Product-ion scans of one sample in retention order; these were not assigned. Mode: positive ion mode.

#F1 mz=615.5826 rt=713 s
132.9885 5
135.0026 13
179.0215 4
193.0098 3
294.9400 4
296.9958 9
341.0184 3
615.5820 100

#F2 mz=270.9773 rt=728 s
132.9877 6
135.0029 100
148.0879 9
173.0862 4
230.1380 18
231.1398 5
269.1675 4

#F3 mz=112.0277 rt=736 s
56.9675 64
57.9373 100
72.9367 86
82.9818 47
87.0053 37
88.0045 53
90.9473 68
93.0210 69
97.0081 58
98.0073 41
98.9746 69
99.9485 94
101.9470 52
102.9559 34
103.9423 48

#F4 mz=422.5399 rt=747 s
112.9906 23
131.0011 37
149.0120 100
167.0220 38
185.0343 14
204.9189 13
208.8789 13
215.8987 15
224.9101 16
247.9032 18
250.9165 12
252.9077 17
265.9170 14
331.9611 14
393.9678 14

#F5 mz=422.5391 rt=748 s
112.9889 15
131.0009 100
149.0112 60
164.9851 19
167.0226 44
189.8815 14
197.8881 14
226.8911 15
243.9020 16
247.9045 23
278.9245 13
289.9166 18
290.9685 13
291.9380 20
298.9278 13
308.9407 16
393.9658 18
413.9717 13

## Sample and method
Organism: Malus domestica
Mass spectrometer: maXis
Material: apple cider
Strain: Fuji
Extract: ethanol-water (9:1)
Method: maXis Impact HD, C18, positive
Repository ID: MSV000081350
